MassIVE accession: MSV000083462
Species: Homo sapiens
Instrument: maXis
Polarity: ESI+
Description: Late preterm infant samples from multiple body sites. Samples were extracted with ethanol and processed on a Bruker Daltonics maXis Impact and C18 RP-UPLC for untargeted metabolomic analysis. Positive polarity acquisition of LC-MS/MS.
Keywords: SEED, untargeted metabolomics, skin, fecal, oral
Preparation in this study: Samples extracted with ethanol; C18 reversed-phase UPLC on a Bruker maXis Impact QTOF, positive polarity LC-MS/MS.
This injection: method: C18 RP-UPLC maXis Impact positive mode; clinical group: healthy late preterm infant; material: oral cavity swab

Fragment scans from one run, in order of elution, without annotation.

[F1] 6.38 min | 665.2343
337.1037 (74), 338.1059 (16), 351.1194 (100), 352.1216 (22)

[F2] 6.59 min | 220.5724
77.0390 (12), 95.0481 (15), 105.0325 (84), 106.0368 (11), 117.0011 (7), 132.9709 (5), 150.9840 (13), 160.9891 (17), 168.9932 (18), 179.0011 (28), 197.0110 (60), 209.0260 (4), 215.0211 (100), 216.0252 (6)

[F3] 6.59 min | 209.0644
77.0378 (14), 95.0491 (12), 105.0328 (100), 106.0344 (4), 149.0583 (17), 160.9904 (7), 163.0278 (4), 179.0014 (16), 197.0119 (30)

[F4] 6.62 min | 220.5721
77.0380 (6), 95.0489 (15), 105.0332 (63), 106.0434 (4), 150.9834 (16), 160.9896 (17), 168.9939 (7), 179.0000 (28), 197.0100 (66), 215.0218 (100), 216.0255 (6)

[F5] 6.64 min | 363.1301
105.0330 (100), 106.0370 (11), 163.0746 (38), 164.0769 (13), 179.0012 (6), 197.0110 (13), 215.0211 (28)

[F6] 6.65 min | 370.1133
93.0702 (13), 105.0322 (100), 106.0351 (15), 163.0729 (35), 178.9973 (19), 197.0119 (22), 215.0230 (26), 253.0116 (16)

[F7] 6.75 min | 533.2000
105.0327 (86), 106.0359 (7), 163.0747 (100), 164.0782 (11), 179.0006 (4), 197.0110 (8), 215.0221 (14), 301.1085 (28), 362.1271 (88), 363.1296 (11), 381.0999 (12), 399.1100 (43), 400.1134 (10), 503.1360 (83), 504.1395 (26), 505.1420 (5), 521.1464 (32), 522.1507 (9)

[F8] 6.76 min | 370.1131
105.0328 (100), 106.0354 (8), 163.0749 (47), 164.0777 (6), 209.0254 (5), 253.0137 (6)

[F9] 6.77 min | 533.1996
105.0327 (96), 106.0366 (8), 163.0750 (100), 164.0782 (12), 179.0009 (5), 197.0113 (9), 215.0223 (16), 301.1089 (26), 362.1270 (69), 363.1295 (9), 381.1006 (14), 399.1110 (53), 400.1138 (12), 503.1367 (77), 504.1398 (24), 505.1425 (5), 521.1472 (29), 522.1494 (8)

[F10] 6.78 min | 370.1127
105.0330 (100), 106.0363 (8), 163.0747 (38), 253.0155 (7)

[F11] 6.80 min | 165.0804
77.0382 (24), 95.0483 (33), 105.0343 (100), 106.0371 (16)

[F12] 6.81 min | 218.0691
77.0379 (6), 95.0492 (22), 105.0333 (100), 150.9846 (35), 154.9778 (5), 160.9909 (14), 168.9923 (18), 179.0011 (24), 197.0126 (66), 198.0155 (8), 215.0210 (83)

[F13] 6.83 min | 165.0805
77.0381 (23), 95.0483 (34), 105.0345 (100), 106.0373 (16)

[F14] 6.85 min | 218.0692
77.0377 (7), 95.0481 (19), 105.0339 (97), 106.0341 (6), 150.9829 (38), 160.9894 (14), 163.0736 (6), 168.9942 (17), 179.0008 (32), 184.0055 (5), 197.0124 (53), 212.9838 (10), 215.0217 (100), 216.0225 (7)

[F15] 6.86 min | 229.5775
77.0391 (10), 95.0489 (9), 105.0335 (76), 106.0370 (5), 160.9904 (20), 163.0736 (5), 179.0009 (41), 197.0123 (65), 198.0136 (7), 215.0218 (100), 216.0245 (10)

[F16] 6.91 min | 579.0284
89.0603 (92), 121.0656 (56), 124.0815 (23), 131.0710 (18), 133.0871 (100), 144.0791 (43), 147.0813 (21), 165.0928 (22), 166.0917 (27), 177.1140 (68), 188.1050 (19), 221.1412 (28), 247.2088 (66), 291.2355 (34), 365.1428 (17), 407.2105 (44), 451.2343 (51), 495.2621 (36)

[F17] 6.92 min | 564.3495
89.0599 (68), 121.0654 (41), 124.0827 (25), 133.0873 (100), 144.0780 (41), 147.0820 (20), 165.0930 (20), 166.0923 (25), 177.1140 (59), 247.2089 (63), 291.2349 (30), 407.2083 (35), 451.2349 (50), 495.2635 (32), 561.4031 (41), 561.4965 (78), 562.4068 (25), 562.4981 (32)

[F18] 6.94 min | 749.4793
89.0616 (9), 121.0682 (3), 124.0846 (3), 133.0895 (17), 144.0812 (5), 165.0961 (3), 166.0956 (5), 177.1172 (9), 221.1451 (3), 247.2126 (9), 291.2401 (7), 407.2170 (3), 451.2438 (3), 495.2696 (2), 746.4615 (9), 746.9677 (8), 747.4713 (5), 749.4714 (100)

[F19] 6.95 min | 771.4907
89.0619 (7), 121.0682 (3), 133.0896 (15), 144.0807 (5), 147.0853 (3), 165.0954 (3), 166.0947 (4), 177.1177 (8), 188.1093 (3), 221.1454 (3), 247.2128 (10), 291.2402 (7), 407.2143 (4), 451.2442 (3), 768.4771 (8), 768.9838 (9), 769.4915 (6), 771.4854 (100)

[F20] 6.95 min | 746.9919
89.0619 (57), 121.0680 (23), 124.0845 (12), 133.0896 (100), 144.0816 (28), 147.0844 (15), 165.0960 (15), 166.0956 (28), 177.1169 (54), 188.1089 (16), 221.1444 (16), 247.2127 (60), 248.2162 (11), 291.2398 (49), 292.2434 (11), 407.2158 (17), 451.2428 (23), 495.2716 (16)

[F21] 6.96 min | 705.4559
89.0625 (7), 121.0689 (3), 124.0856 (2), 133.0900 (11), 144.0820 (4), 165.0969 (2), 166.0965 (3), 177.1183 (6), 247.2148 (8), 291.2424 (6), 365.1483 (19), 366.1529 (3), 407.2172 (2), 451.2448 (3), 702.4383 (9), 702.9420 (8), 703.4423 (4), 705.4479 (100)

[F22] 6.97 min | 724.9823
89.0624 (50), 102.0710 (12), 121.0688 (23), 133.0903 (100), 144.0817 (30), 147.0856 (13), 165.0968 (20), 166.0963 (22), 177.1182 (50), 188.1095 (17), 210.1256 (11), 221.1459 (16), 247.2145 (61), 291.2418 (49), 365.1480 (12), 407.2164 (17), 451.2447 (20), 495.2729 (14)

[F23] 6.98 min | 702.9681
89.0624 (51), 121.0683 (23), 124.0857 (13), 133.0903 (100), 144.0821 (27), 147.0853 (14), 165.0961 (17), 166.0956 (30), 177.1184 (47), 188.1103 (17), 221.1466 (16), 247.2137 (64), 248.2171 (13), 291.2423 (50), 365.1484 (52), 407.2189 (18), 451.2457 (23), 495.2731 (14)

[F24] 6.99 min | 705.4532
89.0626 (6), 121.0690 (3), 133.0904 (10), 144.0824 (4), 165.0968 (2), 166.0965 (3), 177.1182 (5), 247.2144 (6), 291.2420 (5), 365.1493 (13), 366.1532 (3), 407.2173 (3), 451.2477 (3), 495.2726 (2), 702.4384 (9), 702.9431 (7), 703.4431 (4), 705.4490 (100)

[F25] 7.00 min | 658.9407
85.1043 (13), 89.0622 (54), 102.0710 (14), 121.0682 (38), 133.0903 (100), 144.0821 (23), 147.0854 (17), 165.0967 (20), 166.0972 (23), 177.1185 (56), 188.1108 (15), 221.1465 (15), 247.2145 (67), 248.2165 (13), 291.2424 (45), 407.2190 (26), 451.2451 (25), 495.2730 (15)

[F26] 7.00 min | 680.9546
89.0627 (32), 121.0690 (15), 133.0903 (52), 144.0816 (17), 165.0970 (10), 166.0957 (15), 177.1180 (25), 188.1101 (9), 221.1472 (8), 247.2145 (32), 291.2419 (28), 337.1168 (43), 338.1213 (8), 365.1488 (100), 366.1521 (22), 407.2178 (13), 451.2465 (14), 495.2755 (9)

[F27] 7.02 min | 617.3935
89.0619 (5), 121.0681 (4), 133.0901 (8), 144.0815 (3), 147.0851 (2), 166.0960 (2), 177.1178 (4), 247.2147 (6), 291.2408 (3), 407.2151 (2), 451.2457 (2), 478.0034 (2), 540.0231 (6), 558.0346 (2), 614.3810 (15), 614.8846 (9), 615.3839 (5), 617.3906 (100)

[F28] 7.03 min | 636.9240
89.0621 (77), 102.0715 (17), 121.0683 (41), 124.0850 (18), 133.0899 (100), 144.0825 (40), 147.0850 (24), 165.0965 (30), 166.0963 (24), 177.1177 (65), 221.1445 (19), 247.2137 (76), 291.2410 (49), 337.1167 (32), 407.2177 (34), 451.2459 (28), 495.2724 (23), 633.4380 (20)

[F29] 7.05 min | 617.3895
89.0620 (5), 121.0674 (4), 133.0896 (7), 144.0807 (3), 147.0847 (3), 177.1171 (5), 247.2119 (6), 291.2402 (4), 319.2323 (3), 393.9803 (3), 455.9980 (3), 477.9998 (6), 540.0199 (14), 558.0310 (4), 614.3776 (12), 614.8796 (9), 615.3833 (5), 617.3875 (100)

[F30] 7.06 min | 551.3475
89.0617 (4), 121.0677 (5), 133.0892 (7), 144.0813 (2), 147.0832 (2), 165.0952 (2), 166.0956 (1), 177.1156 (4), 247.2118 (4), 291.2407 (2), 407.2137 (2), 451.2415 (3), 495.2696 (2), 548.3384 (15), 548.8387 (13), 549.3394 (8), 549.8420 (1), 551.3465 (100)

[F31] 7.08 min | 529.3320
85.1029 (3), 89.0603 (5), 121.0676 (7), 133.0890 (6), 135.0833 (2), 144.0812 (2), 165.0947 (3), 177.1158 (2), 233.0834 (3), 247.2119 (8), 251.0846 (2), 407.2166 (3), 451.2403 (6), 495.2688 (2), 526.3223 (19), 526.8243 (13), 527.3282 (7), 529.3314 (100)

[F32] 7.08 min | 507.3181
89.0620 (7), 121.0666 (5), 133.0898 (8), 144.0789 (3), 147.0828 (2), 149.0630 (5), 149.0999 (3), 177.1174 (3), 247.2128 (5), 277.1015 (2), 407.2165 (5), 408.2132 (2), 451.2430 (3), 504.3075 (19), 504.8091 (19), 505.3084 (9), 505.8125 (3), 507.3172 (100)

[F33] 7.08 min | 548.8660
89.0615 (58), 121.0673 (42), 133.0898 (77), 144.0807 (17), 147.0842 (20), 149.0633 (28), 163.0797 (25), 165.0955 (29), 177.1170 (44), 233.0825 (17), 247.2120 (51), 248.2167 (18), 291.2376 (31), 337.1124 (100), 338.1207 (18), 451.2408 (32), 545.3798 (28), 546.3793 (38)

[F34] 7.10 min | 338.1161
105.0348 (21), 107.0873 (16), 163.0749 (20), 215.0298 (20), 273.1090 (16), 296.2712 (21), 338.1166 (100)

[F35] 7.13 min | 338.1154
105.0356 (25), 121.1045 (15), 163.0788 (17), 338.1152 (100)

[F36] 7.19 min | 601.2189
89.0612 (1), 133.0896 (3), 149.0636 (1), 163.0781 (2), 177.1174 (2), 233.0842 (16), 234.0872 (3), 261.1176 (2), 261.2296 (1), 365.1458 (4), 381.1036 (19), 382.1078 (5), 479.1830 (2), 598.4031 (1), 599.3687 (2), 601.2192 (100)

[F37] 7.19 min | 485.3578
89.0610 (6), 105.0370 (3), 121.0674 (4), 133.0895 (12), 149.0608 (3), 149.1000 (2), 163.0804 (3), 177.1144 (4), 247.2121 (4), 251.0851 (2), 283.1816 (3), 334.1065 (2), 417.2212 (2), 440.2441 (4), 463.2575 (2), 482.2997 (3), 482.7873 (3), 485.3558 (100)

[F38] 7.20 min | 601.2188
89.0615 (1), 133.0891 (2), 163.0786 (1), 233.0838 (21), 234.0862 (2), 261.1163 (2), 365.1449 (2), 381.1033 (27), 382.1069 (6), 479.1784 (6), 480.1793 (2), 599.3680 (1), 601.2178 (100)

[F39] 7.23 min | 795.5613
89.0619 (1), 133.0889 (1), 177.1142 (1), 793.5445 (3), 795.5620 (100)

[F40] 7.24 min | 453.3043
85.1042 (3), 89.0591 (6), 133.0890 (11), 163.0320 (3), 177.1138 (7), 207.0560 (3), 233.0762 (2), 251.0791 (4), 277.1016 (4), 289.1658 (3), 296.1905 (3), 365.1544 (2), 450.2933 (43), 450.7980 (35), 451.2167 (2), 451.2886 (9), 451.8012 (4), 453.3034 (100)

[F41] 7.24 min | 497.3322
71.0857 (2), 85.1032 (3), 89.0614 (8), 97.1032 (2), 133.0893 (10), 166.0929 (4), 177.1165 (5), 241.2162 (2), 251.0853 (2), 375.2159 (2), 415.1894 (4), 433.2036 (8), 451.2141 (3), 494.2686 (2), 494.3211 (19), 494.8221 (17), 495.3250 (7), 497.3317 (100)

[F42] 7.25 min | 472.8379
71.0882 (20), 85.1046 (20), 89.0624 (60), 124.0828 (25), 133.0897 (100), 144.0787 (19), 154.0891 (19), 161.0697 (16), 177.1165 (54), 221.0468 (22), 239.0658 (22), 251.0842 (21), 261.1144 (17), 277.1028 (33), 333.1970 (23), 433.1997 (20), 449.1742 (18), 450.2931 (23)

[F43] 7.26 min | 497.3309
85.1028 (1), 89.0615 (5), 133.0887 (8), 144.0809 (1), 166.0949 (2), 177.1154 (5), 241.2227 (2), 251.0856 (2), 333.1968 (3), 415.1928 (7), 433.2008 (5), 451.2148 (2), 472.3152 (1), 494.3209 (19), 494.8257 (12), 495.3284 (9), 495.8279 (1), 497.3304 (100)

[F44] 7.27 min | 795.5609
133.0885 (1), 792.6049 (1), 793.5490 (1), 795.5612 (100)

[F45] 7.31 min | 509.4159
71.0872 (11), 85.1033 (34), 89.0617 (97), 117.0924 (6), 133.0880 (83), 134.0921 (10), 144.0798 (11), 177.1154 (37), 283.1808 (6), 289.1696 (11), 327.2073 (9), 333.1970 (18), 375.2086 (6), 415.1892 (21), 433.2008 (15), 434.2052 (5), 451.2079 (6), 507.3390 (100)

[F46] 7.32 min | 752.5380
751.5341 (100), 752.5383 (39)

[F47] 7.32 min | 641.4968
71.0869 (6), 85.1029 (12), 87.0456 (5), 89.0615 (50), 113.1352 (6), 117.0936 (4), 133.0886 (100), 134.0919 (4), 177.1160 (36), 183.2144 (5), 221.1440 (6), 639.4199 (12)

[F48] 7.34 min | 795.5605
89.0611 (1), 133.0886 (1), 795.5609 (100)

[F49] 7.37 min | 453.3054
85.1024 (4), 89.0620 (16), 102.0675 (4), 133.0876 (14), 177.1167 (5), 196.0915 (3), 207.0586 (6), 233.0754 (4), 251.0892 (8), 277.1022 (6), 296.1975 (5), 428.2809 (5), 428.7828 (5), 450.2929 (79), 450.7966 (53), 451.2973 (20), 451.7981 (6), 453.3030 (100)

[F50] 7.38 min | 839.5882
89.0609 (1), 133.0882 (1), 177.1154 (1), 835.6339 (1), 836.6427 (1), 839.5883 (100)

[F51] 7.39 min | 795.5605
133.0893 (1), 795.5615 (100)

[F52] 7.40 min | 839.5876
89.0617 (1), 133.0883 (1), 177.1148 (1), 835.6368 (1), 836.6412 (1), 839.5888 (100)

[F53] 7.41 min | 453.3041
89.0614 (12), 102.0694 (4), 133.0877 (14), 207.0597 (5), 251.0863 (8), 277.1051 (6), 296.1995 (10), 296.7033 (4), 389.2660 (3), 428.2814 (7), 428.7802 (4), 433.2932 (3), 450.2943 (80), 450.7960 (58), 451.2989 (16), 451.7958 (4), 453.3033 (100)

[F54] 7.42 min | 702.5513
85.1029 (11), 89.0614 (53), 113.1350 (9), 117.0940 (8), 127.1504 (9), 133.0885 (100), 134.0912 (7), 177.1160 (60), 183.2144 (16), 221.1427 (14), 227.2418 (9), 265.1713 (7), 271.2682 (10), 315.2973 (10), 503.3167 (9), 685.5244 (25), 686.5293 (9), 702.5513 (45)

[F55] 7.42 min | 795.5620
133.0883 (1), 795.5616 (100)

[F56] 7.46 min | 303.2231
71.0135 (22), 89.0249 (100), 90.0276 (5), 99.0098 (6), 145.0884 (20)

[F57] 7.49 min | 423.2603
134.9870 (9), 152.9980 (42), 162.9825 (32), 180.9936 (100), 181.9969 (4), 199.0047 (16), 237.0574 (5)

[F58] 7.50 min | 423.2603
134.9869 (11), 152.9980 (48), 162.9826 (35), 180.9936 (100), 181.9967 (4), 199.0045 (17), 237.0574 (4)

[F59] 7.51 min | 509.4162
71.0876 (11), 85.1019 (16), 89.0615 (79), 90.0648 (4), 113.1352 (5), 133.0888 (100), 134.0919 (5), 177.1162 (30), 183.2141 (10), 239.1548 (5), 274.1877 (8), 283.1841 (7), 296.1990 (82), 296.7012 (30), 297.2010 (6), 327.2082 (9), 367.0883 (5), 441.1649 (10)

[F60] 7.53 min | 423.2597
134.9867 (11), 152.9978 (49), 162.9824 (34), 180.9933 (100), 181.9969 (5), 199.0042 (16), 237.0569 (4)

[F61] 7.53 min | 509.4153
71.0872 (8), 85.1030 (21), 89.0612 (98), 90.0653 (6), 97.1033 (6), 99.1187 (5), 127.1498 (6), 133.0882 (100), 134.0917 (9), 177.1159 (37), 178.1195 (6), 183.2159 (14), 274.1849 (10), 283.1830 (10), 296.2000 (37), 296.7016 (16), 327.2069 (9), 441.1674 (8)

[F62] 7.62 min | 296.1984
119.0038 (10), 139.0527 (11), 145.0193 (17), 161.0690 (42), 163.0306 (29), 181.0429 (21), 183.0814 (36), 189.0468 (23), 205.0955 (34), 207.0580 (54), 215.0268 (9), 225.0688 (13), 233.0738 (29), 234.0784 (6), 251.0850 (65), 274.1887 (9), 277.1024 (47), 296.2000 (100)

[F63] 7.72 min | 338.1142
105.0354 (28), 189.0469 (25), 207.0556 (18), 251.0860 (33), 277.1039 (21), 338.1136 (100)

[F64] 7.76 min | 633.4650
133.0897 (1), 261.1121 (3), 262.1162 (2), 337.1085 (2), 409.1321 (2), 410.1349 (2), 411.1372 (1), 508.2147 (2), 630.2487 (10), 631.2516 (4), 631.4479 (2), 633.4650 (100)

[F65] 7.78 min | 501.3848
105.0344 (1), 133.0885 (1), 149.0588 (1), 441.3285 (1), 499.2857 (1), 499.3830 (12), 501.3847 (100)

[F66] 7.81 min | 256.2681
88.0778 (9), 102.0930 (10), 116.1067 (6), 130.1235 (4), 144.1408 (4), 256.2682 (100)

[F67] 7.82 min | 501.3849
105.0349 (1), 261.1203 (1), 499.3843 (10), 501.3844 (100)

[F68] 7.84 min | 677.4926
337.1112 (35), 338.1151 (6), 365.1418 (78), 366.1458 (13), 677.4918 (100)

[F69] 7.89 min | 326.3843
184.2085 (3), 186.2241 (18), 187.2281 (3), 197.0167 (1), 215.0271 (1), 326.3838 (100)

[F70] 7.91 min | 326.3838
184.2090 (3), 186.2249 (23), 187.2286 (2), 197.0135 (2), 326.3840 (100)

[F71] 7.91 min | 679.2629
337.1104 (49), 338.1124 (9), 365.1420 (100), 366.1461 (22), 677.4927 (64)

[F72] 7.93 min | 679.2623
337.1100 (45), 338.1138 (9), 365.1416 (100), 366.1458 (22), 677.4933 (61)

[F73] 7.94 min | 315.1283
105.0349 (36), 149.0618 (100), 150.0650 (10)

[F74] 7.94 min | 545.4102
175.1352 (1), 233.0812 (4), 255.1628 (2), 331.2121 (1), 337.1092 (19), 338.1118 (2), 389.2539 (1), 447.2958 (2), 505.3420 (2), 543.4075 (2), 545.4106 (100)
